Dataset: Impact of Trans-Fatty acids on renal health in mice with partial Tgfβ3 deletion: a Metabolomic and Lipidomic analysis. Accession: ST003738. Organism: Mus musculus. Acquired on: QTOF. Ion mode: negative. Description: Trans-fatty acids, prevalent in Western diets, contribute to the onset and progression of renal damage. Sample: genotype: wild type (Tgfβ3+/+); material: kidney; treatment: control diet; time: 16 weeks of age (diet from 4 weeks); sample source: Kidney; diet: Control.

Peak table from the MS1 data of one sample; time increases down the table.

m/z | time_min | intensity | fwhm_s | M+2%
176.951 | 3.74 | 9.8e2 | 60 | -
262.912 | 3.76 | 8.9e2 | 75 | -
255.942 | 3.78 | 9.6e2 | 16 | -
118.941 | 3.78 | 9.6e2 | 140 | -
395.220 | 3.79 | 2.3e3 | 9 | -
150.914 | 3.79 | 1.1e3 | 99 | -
473.164 | 3.81 | 2.0e3 | 9 | -
518.162 | 3.81 | 1.6e3 | 8 | -
461.215 | 3.81 | 1.2e3 | 12 | -
164.928 | 3.81 | 1.1e3 | 8 | -
292.986 | 3.81 | 9.6e2 | 8 | -
457.189 | 3.81 | 9.5e2 | 12 | -
313.941 | 3.81 | 9.4e2 | 57 | -
340.985 | 3.81 | 9.3e2 | 76 | -
578.283 | 3.81 | 8.9e2 | 9 | -
463.209 | 3.83 | 2.2e3 | 8 | -
504.182 | 3.83 | 1.8e3 | 8 | -
489.208 | 3.83 | 1.6e3 | 8 | -
625.232 | 3.83 | 1.2e3 | 17 | -
548.297 | 3.84 | 3.2e3 | 10 | -
580.234 | 3.84 | 1.6e3 | 11 | -
466.166 | 3.88 | 1.0e3 | 9 | -
158.893 | 3.88 | 8.8e2 | 196 | -
449.163 | 3.89 | 3.0e3 | 8 | 22
500.208 | 3.89 | 2.5e3 | 9 | 19
439.209 | 3.89 | 2.3e3 | 7 | 77
480.182 | 3.89 | 2.3e3 | 8 | -
413.213 | 3.89 | 1.8e3 | 9 | -
494.161 | 3.89 | 1.6e3 | 9 | -
371.221 | 3.89 | 1.6e3 | 8 | -
465.208 | 3.89 | 1.6e3 | 9 | -
437.214 | 3.89 | 1.5e3 | 9 | -
618.217 | 3.89 | 1.1e3 | 7 | -
389.208 | 3.89 | 1.1e3 | 9 | -
625.105 | 3.89 | 1.0e3 | 257 | -
642.217 | 3.89 | 1.0e3 | 7 | -
470.161 | 3.91 | 2.0e3 | 7 | -
456.181 | 3.91 | 1.9e3 | 8 | -
490.175 | 3.91 | 1.5e3 | 10 | 45
433.190 | 3.91 | 1.1e3 | 10 | -
